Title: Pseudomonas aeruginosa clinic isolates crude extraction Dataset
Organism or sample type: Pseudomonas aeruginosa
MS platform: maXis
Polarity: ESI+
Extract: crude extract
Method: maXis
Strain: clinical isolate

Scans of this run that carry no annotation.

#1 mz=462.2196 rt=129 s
58.069:9 138.053:10 188.922:9 237.112:22 243.825:10 266.031:10 266.102:9 267.071:9 301.365:10 312.186:9 316.156:10 316.368:9 321.201:17 333.192:9 334.164:62 339.210:17 342.666:9 350.853:15 354.864:9 364.867:9 377.837:9 414.832:10 417.198:47 418.196:17 445.190:18 446.196:20 446.846:11 462.219:100

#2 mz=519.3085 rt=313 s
62.954:2 93.866:3 150.971:3 156.818:2 163.016:2 217.758:3 234.008:3 236.168:3 244.167:10 245.168:4 258.146:3 258.174:3 260.158:100 261.162:22 262.166:4 266.145:5 272.168:3 274.170:7 275.178:4 278.142:7 279.159:2 327.211:2 426.827:3 450.973:2 452.495:3 458.549:3 473.135:3 475.805:3

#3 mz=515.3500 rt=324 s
256.163:17 257.167:4 258.179:100 259.182:23 260.157:9

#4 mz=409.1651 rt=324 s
71.021:15 110.067:15 179.099:14 192.073:15 199.063:14 223.922:17 231.820:14 240.100:18 246.050:15 255.077:13 266.037:16 269.915:13 270.988:13 279.143:13 293.892:15 298.032:13 316.843:28 321.199:100 332.856:19 339.212:73 340.215:20 341.223:18 350.855:19 357.219:16 368.870:22 370.870:21 396.247:14 409.165:92

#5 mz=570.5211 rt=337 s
242.277:2 258.180:5 272.878:2 286.170:3 296.322:35 297.327:14 313.349:100 314.352:25 315.356:3

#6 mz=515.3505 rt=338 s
244.161:11 256.161:3 258.178:100 259.181:19 260.162:3 270.173:4 272.158:2 274.173:7

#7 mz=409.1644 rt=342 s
123.079:5 123.114:5 175.057:5 194.909:5 202.004:6 223.807:5 223.923:9 248.164:5 269.018:11 274.889:5 280.817:6 281.821:6 288.877:5 290.909:5 297.898:12 321.202:23 321.386:6 334.852:10 335.025:5 339.211:22 340.210:9 341.680:6 350.194:6 351.817:5 357.220:6 379.154:5 407.347:7 409.163:100

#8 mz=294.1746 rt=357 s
75.021:15 86.865:16 119.067:16 134.069:16 151.007:16 159.064:17 160.068:27 164.028:14 172.073:60 174.082:25 184.069:25 186.087:17 187.002:14 192.016:17 193.024:100 194.030:36 195.020:25 196.010:25 206.033:39 208.025:28 212.098:17 213.110:15 219.054:15 220.046:42 225.904:15 238.893:16 244.894:15 259.896:16

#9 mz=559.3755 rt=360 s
148.045:3 170.838:3 198.010:3 215.133:3 224.907:3 270.177:15 271.179:5 272.194:100 273.197:32 274.198:5 284.190:11 285.193:7 286.173:4 286.210:18 286.930:3 287.212:6 288.130:3 288.188:97 289.191:16 290.193:3 320.784:3 345.884:3 377.856:3 389.851:2 424.464:4 461.262:3 480.790:3 529.284:3

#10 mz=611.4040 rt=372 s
67.925:3 129.025:3 129.109:3 174.045:3 180.192:3 185.079:3 196.030:3 215.177:3 277.086:3 280.284:3 288.188:3 292.040:3 296.194:14 298.209:99 299.212:31 301.231:3 302.197:3 310.210:3 311.283:3 312.190:6 314.203:100 315.206:25 316.213:10 316.792:3 327.363:5 480.542:3 500.443:3 595.319:3

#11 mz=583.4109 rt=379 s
103.133:3 199.055:2 284.192:16 285.196:4 286.209:97 287.213:22 288.214:3 296.192:40 297.194:11 298.209:100 299.211:26 300.217:4 302.202:16 565.366:2

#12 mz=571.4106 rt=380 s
111.945:8 148.084:8 218.066:8 232.092:8 232.936:8 243.157:9 270.177:9 272.190:52 273.193:15 284.191:30 286.209:100 287.212:24 289.188:8 295.175:12 297.285:8 298.206:63 299.208:13 301.908:10 312.186:12 314.201:9 316.170:8 383.188:8 386.856:8 413.212:13 433.925:9 474.257:9 555.350:8 566.185:8

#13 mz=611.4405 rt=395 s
136.062:2 175.797:2 178.849:2 190.044:2 192.932:2 221.176:2 221.883:2 240.997:2 266.193:3 278.907:2 298.207:26 299.210:8 300.086:3 300.224:99 301.226:22 302.228:3 310.206:4 310.240:2 312.164:2 312.223:100 313.227:28 314.235:5 316.035:2 316.216:14 317.218:3 463.396:2 478.742:2 582.621:2

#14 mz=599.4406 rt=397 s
298.208:24 299.211:8 300.224:100 301.228:30 302.230:9

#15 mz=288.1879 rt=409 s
65.021:5 117.982:5 133.165:5 134.934:4 146.056:13 147.065:11 159.063:29 160.067:8 162.050:11 172.069:13 172.880:4 173.077:4 174.046:11 175.058:50 176.062:6 184.069:10 186.049:29 186.085:8 187.058:10 188.065:26 189.073:13 200.100:9 202.085:4 212.098:7 216.939:4 286.171:9 286.208:20 288.188:100

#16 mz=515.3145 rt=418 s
244.164:4 254.143:4 256.162:4 257.169:5 258.140:4 258.181:4 260.161:4 272.158:4 275.173:4 301.088:12 313.092:5 316.191:4 329.111:5 343.132:6 381.276:10 383.262:5 385.184:9 386.194:5 399.195:10 444.836:4 495.289:7 496.297:4 497.304:100 498.306:53 499.305:8 501.330:4 513.332:14 515.312:5

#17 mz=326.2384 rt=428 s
95.082:2 107.083:5 146.057:4 159.062:23 160.070:4 172.071:23 173.076:7 175.057:6 175.078:3 184.071:22 185.079:17 186.083:10 186.220:5 198.092:3 199.094:3 207.035:3 212.105:4 217.828:3 226.093:3 231.085:3 248.932:3 252.874:3 253.896:3 290.885:3 291.999:3 324.219:3 324.335:10 326.239:100

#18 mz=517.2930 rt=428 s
217.100:7 242.145:11 243.147:9 244.157:8 256.164:15 260.157:16 300.080:13 314.095:8 317.080:9 327.101:10 341.118:14 383.160:13 384.174:14 385.182:14 397.181:10 401.174:15 411.204:13 425.202:8 453.251:10 481.272:100 482.278:29 483.280:7 497.301:7 498.315:10 499.280:27 500.290:11 501.284:8 514.331:10

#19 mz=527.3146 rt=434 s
172.067:4 196.066:2 240.133:3 242.146:5 244.163:8 245.166:4 256.163:3 258.142:5 260.095:2 270.174:2 273.195:3 296.188:2 313.087:8 329.121:3 330.131:2 341.118:2 385.181:3 397.175:3 399.200:3 411.208:3 413.211:3 414.209:3 425.214:3 509.304:100 510.306:40 511.315:14 512.316:3 525.336:8

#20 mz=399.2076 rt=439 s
77.873:32 109.021:26 126.852:28 127.941:28 143.075:31 146.072:28 157.993:40 158.963:27 159.003:100 175.073:29 187.084:27 187.141:27 218.078:30 230.927:27 268.162:28 275.849:28 284.170:29 286.174:32 291.904:28 313.174:91 315.339:37 339.177:31 340.141:27 340.860:28 342.103:33 344.015:28 362.036:30 391.740:27

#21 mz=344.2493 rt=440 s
45.899:5 119.082:6 130.057:6 137.136:6 144.046:6 149.810:5 158.051:7 159.064:52 160.061:11 162.051:17 163.048:6 172.071:13 173.068:6 178.798:6 186.088:15 200.099:9 201.076:6 203.085:6 211.059:6 244.810:6 283.872:6 293.881:7 298.211:5 326.241:10 327.241:6 339.206:7 342.233:11 344.250:100

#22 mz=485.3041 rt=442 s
121.096:4 159.067:4 172.070:7 176.976:4 242.148:14 243.145:5 244.163:25 244.897:4 245.166:8 246.110:5 273.193:5 295.900:4 298.259:4 314.845:4 316.109:5 327.110:4 329.123:4 343.129:4 374.797:4 377.199:6 392.828:6 394.807:4 410.835:9 428.842:5 440.158:4 461.198:4 483.288:5 485.303:100

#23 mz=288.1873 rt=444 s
86.111:8 88.052:7 146.053:11 153.018:8 157.070:10 159.064:30 160.068:14 160.852:7 162.049:11 166.863:9 172.071:15 175.059:76 182.950:7 185.108:7 186.050:31 186.084:14 187.055:11 188.065:12 192.066:8 198.084:7 223.031:7 240.093:7 244.070:8 252.902:8 259.118:9 285.318:7 286.210:14 288.188:100

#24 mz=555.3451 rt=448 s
260.155:10 269.097:5 270.180:6 272.192:6 294.182:5 301.095:5 313.089:5 355.001:5 356.868:5 357.002:5 372.805:5 373.831:5 385.098:4 385.181:11 413.213:9 414.211:6 426.967:4 428.230:5 439.226:7 440.226:7 535.322:15 536.318:8 537.333:100 538.337:36 539.335:8 540.322:5 553.360:11 555.344:15

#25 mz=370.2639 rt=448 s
120.939:6 159.064:14 172.070:21 175.059:6 198.080:10 199.094:6 216.100:5 238.807:6 243.899:7 245.901:6 246.922:6 255.147:6 258.140:9 262.997:6 280.327:6 280.804:6 291.177:6 296.034:6 314.210:10 321.365:6 327.815:6 352.255:7 353.158:6 358.237:6 360.885:6 368.374:6 368.410:7 370.264:100

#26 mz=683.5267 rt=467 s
231.136:7 350.249:24 350.751:17 351.253:4 353.258:100 354.260:20 355.262:3

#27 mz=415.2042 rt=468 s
112.987:8 130.997:11 136.924:8 177.001:12 179.128:8 201.106:8 242.150:18 246.225:8 247.015:10 271.109:8 279.047:8 295.186:74 296.187:17 307.198:8 313.196:73 314.199:29 315.205:9 317.845:8 318.213:8 331.207:100 332.210:11 332.867:9 333.208:10 339.144:8 363.242:8 369.216:8 387.177:8 415.200:28

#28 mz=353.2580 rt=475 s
112.023:20 117.991:21 127.999:25 130.998:30 131.085:20 137.129:21 149.006:30 172.065:20 173.076:22 181.047:22 184.070:36 204.192:24 213.139:20 222.900:25 223.039:36 227.117:22 236.939:22 272.218:26 287.348:20 295.189:70 296.189:35 297.193:31 298.135:22 313.194:100 314.200:61 331.148:21 331.205:58 335.194:28

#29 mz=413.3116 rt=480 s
119.073:5 123.076:4 161.955:4 174.048:5 225.886:5 238.027:4 244.165:6 245.164:9 260.157:13 263.103:5 274.892:5 276.696:5 293.254:4 295.184:13 303.174:7 313.196:9 318.849:4 321.193:4 331.203:12 332.115:6 333.223:6 335.272:4 348.226:5 352.862:8 370.876:4 390.885:5 405.738:4 413.311:100

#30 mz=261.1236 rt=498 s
109.095:9 110.061:10 132.038:9 147.065:15 148.069:11 151.925:10 158.069:9 158.094:8 159.061:15 161.956:9 162.052:14 174.899:8 175.057:100 176.062:14 178.968:9 183.039:9 185.049:12 188.065:22 189.071:16 194.901:9 198.909:9 200.914:12 201.038:9 213.970:9 216.211:9 236.941:8 254.950:9 261.127:30

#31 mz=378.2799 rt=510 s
109.096:20 111.099:13 112.025:100 128.139:14 131.001:25 141.022:15 148.057:15 172.044:13 174.986:33 185.002:17 199.024:25 208.131:14 223.041:53 245.152:64 246.153:15 254.155:17 267.057:14 313.203:14 321.200:24 323.216:43 329.265:15 337.169:18 339.206:18 341.227:36 341.293:22 342.232:23 359.233:31 376.314:24

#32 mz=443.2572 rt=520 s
112.989:12 140.826:15 149.005:11 164.906:11 194.773:11 242.897:11 249.212:11 270.288:11 283.724:15 288.187:12 296.184:11 308.300:14 323.218:54 324.222:36 334.193:19 341.228:100 342.228:19 342.298:11 343.228:14 359.237:84 360.175:12 360.243:36 361.246:14 363.233:11 366.156:11 367.852:13 395.816:13 441.344:55

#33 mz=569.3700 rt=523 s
89.891:13 190.102:12 197.120:14 197.238:12 202.171:15 217.068:13 256.169:18 256.770:13 272.191:12 277.171:49 278.181:20 279.148:31 279.184:87 280.195:13 289.226:12 297.078:13 311.195:13 312.151:12 313.178:19 314.190:18 327.152:43 329.168:100 330.172:23 444.655:14 524.349:14 567.372:25 567.587:14 569.375:28

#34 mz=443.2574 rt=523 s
85.900:11 135.001:11 158.056:12 159.118:11 197.134:11 237.046:13 240.917:13 255.280:16 260.159:11 269.040:14 272.188:10 296.188:13 309.209:12 315.226:11 323.212:11 324.222:12 327.070:11 333.185:12 341.228:44 343.093:13 345.221:15 353.318:11 356.793:11 359.234:19 360.242:12 390.071:12 399.219:12 441.343:100

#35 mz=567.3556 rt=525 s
90.019:3 124.990:3 128.955:4 129.012:3 184.954:3 226.944:8 270.182:5 272.193:5 275.767:4 277.170:100 278.174:14 279.184:25 280.193:3 284.197:5 286.171:4 288.188:3 294.178:3 296.195:3 298.205:6 313.171:7 327.151:64 327.232:3 328.155:8 329.165:9 385.213:3 412.829:3 443.251:5 550.436:5

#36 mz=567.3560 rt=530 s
135.110:3 153.878:4 158.959:8 165.161:3 213.084:3 226.947:7 262.710:3 270.177:3 277.170:100 278.173:15 279.187:16 284.194:3 286.172:8 287.186:3 288.191:7 298.212:4 313.182:4 322.864:4 327.151:62 328.154:17 329.165:15 330.172:3 343.196:3 351.187:3 360.839:3 500.763:3 506.822:4 561.278:3

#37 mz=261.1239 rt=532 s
53.076:7 98.971:6 108.995:8 112.850:6 112.985:7 130.062:7 134.090:7 144.040:6 147.063:7 148.069:6 159.062:14 170.090:7 171.134:7 175.057:100 175.147:6 176.063:8 177.060:6 186.046:7 187.051:6 187.084:6 188.065:7 189.070:7 214.119:7 239.274:6 242.146:8 244.101:7 259.140:8 261.128:6

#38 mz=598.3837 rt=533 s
173.073:6 177.108:6 177.190:7 188.100:6 210.115:6 252.905:6 260.152:6 288.191:6 294.120:11 302.181:6 312.122:6 328.230:6 380.273:7 431.228:6 437.196:7 529.321:7 553.137:6 571.318:6 577.097:6 581.390:10 587.408:7 593.185:7 594.836:6 595.286:6 595.381:12 595.442:7 596.415:6 598.382:100

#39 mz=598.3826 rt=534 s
111.004:14 217.098:15 231.148:14 236.155:14 260.154:15 264.098:15 269.047:14 274.177:14 312.084:14 350.192:18 374.304:16 379.978:15 381.185:15 382.293:17 463.075:14 463.199:15 482.322:19 518.789:14 539.413:14 575.232:16 579.374:28 581.388:23 582.866:14 595.386:24 595.880:17 596.350:14 596.419:16 598.386:100

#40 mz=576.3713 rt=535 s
158.950:9 180.988:9 279.089:10 279.256:13 285.153:9 288.189:9 292.254:9 314.220:8 335.221:8 353.255:10 359.167:9 377.211:8 391.864:10 392.112:10 413.269:11 438.299:9 440.158:9 446.696:9 482.899:9 501.467:9 553.417:10 573.345:8 573.383:9 573.409:18 573.664:10 574.349:13 574.420:16 576.370:100

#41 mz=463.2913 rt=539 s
88.901:9 112.922:7 141.053:7 157.043:14 193.120:7 194.973:7 207.139:10 234.048:8 235.111:8 239.010:7 241.059:7 243.058:8 250.891:7 302.693:8 328.222:7 331.213:8 337.154:7 350.993:8 351.165:47 351.228:10 352.063:7 352.175:11 353.186:22 399.652:7 407.226:8 439.195:7 461.445:7 463.292:100

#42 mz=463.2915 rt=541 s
129.987:10 141.049:10 158.076:9 173.073:11 241.068:10 251.011:11 253.168:11 253.903:12 275.166:10 286.159:11 288.184:11 302.835:10 312.228:9 314.206:14 322.296:10 351.171:35 356.109:10 356.808:9 364.836:12 373.831:11 436.107:11 443.163:11 443.293:11 445.474:11 460.378:9 460.980:9 461.324:9 463.290:100

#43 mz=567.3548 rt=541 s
158.958:25 217.852:16 226.945:42 235.047:15 241.152:16 244.164:60 270.182:15 272.191:93 273.200:27 276.917:15 277.169:100 278.176:47 279.184:53 280.217:17 286.172:47 327.153:44 328.156:31 329.165:29 352.287:19 360.824:15 427.189:16 430.848:18 488.809:16 525.324:21 532.993:22 565.351:19 565.390:21 567.352:30

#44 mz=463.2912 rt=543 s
82.109:21 151.002:13 157.050:15 172.979:15 197.076:14 198.043:16 201.050:14 210.049:15 216.963:14 218.128:18 240.911:14 262.890:14 262.922:15 286.175:14 329.233:47 341.225:18 342.187:18 351.179:15 352.176:24 353.169:16 394.353:20 405.771:14 409.956:16 419.218:16 460.352:15 461.311:13 461.433:29 463.291:100

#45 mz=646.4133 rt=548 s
151.039:8 205.089:10 205.211:7 223.091:13 229.108:7 255.144:7 262.131:7 265.094:8 280.153:14 288.189:7 320.143:15 321.200:7 321.213:11 359.230:10 392.841:8 431.137:8 472.250:7 478.310:10 529.541:8 538.264:7 556.078:8 585.379:7 586.385:15 589.354:10 612.320:7 635.958:7 644.399:88 646.410:100

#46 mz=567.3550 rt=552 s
122.984:6 158.961:12 173.830:7 197.074:9 226.946:24 244.164:17 260.158:28 261.161:10 274.131:7 276.151:9 277.170:100 278.174:27 279.183:20 280.189:10 286.174:23 288.124:7 288.190:39 289.189:9 295.073:7 313.170:17 314.170:9 314.202:9 327.152:37 329.165:14 483.918:7 499.309:6 564.340:8 565.339:8

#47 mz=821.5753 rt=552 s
244.160:14 288.907:13 313.266:18 327.211:15 367.245:21 477.300:100 478.307:20 479.304:14 502.862:26 508.161:16 548.804:14 553.675:16 561.797:17 579.936:15 588.846:16 597.780:15 618.251:15 627.972:17 638.735:13 664.752:15 666.620:20 710.706:17 714.699:15 718.016:17 735.474:14 803.483:14 818.494:14 821.583:47

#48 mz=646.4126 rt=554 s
113.055:6 188.138:7 193.186:6 297.148:6 309.909:7 314.213:6 339.225:6 355.230:8 365.292:6 369.219:7 376.724:6 376.883:7 398.855:8 439.132:6 446.822:6 463.152:6 474.273:7 476.265:6 523.785:8 547.384:6 585.510:6 586.388:8 598.733:6 612.399:6 642.435:6 643.401:8 644.401:18 646.414:100

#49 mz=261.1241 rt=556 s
107.062:16 119.065:14 120.039:16 125.126:10 131.001:16 133.007:14 146.056:16 147.064:15 155.018:7 158.050:14 159.036:14 159.065:18 161.137:8 162.047:10 175.058:100 176.060:21 177.068:14 184.076:15 186.049:12 188.063:25 217.063:10 244.104:11 246.950:10 247.119:9 251.251:11 257.076:18 259.111:13 261.122:13

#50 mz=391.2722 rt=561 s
63.973:11 117.148:12 140.173:8 145.066:10 149.019:100 149.073:4 150.025:12 154.934:8 167.030:9 172.062:11 185.006:8 206.041:5 223.088:7 225.035:7 226.892:8 230.154:8 242.144:7 257.950:8 260.853:9 279.143:19 297.157:10 299.865:9 307.173:12 327.218:11 351.101:8 373.254:11 389.246:11 391.272:27

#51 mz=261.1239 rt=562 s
54.974:17 118.064:17 130.064:15 146.057:29 147.065:14 159.068:13 161.041:11 161.119:13 169.070:12 173.078:10 174.053:11 175.057:100 176.060:18 179.141:11 184.803:12 186.049:12 186.084:12 188.067:12 189.069:33 194.898:17 202.084:14 239.102:12 245.114:15 247.112:9 248.120:31 258.120:12 259.121:11 261.122:22
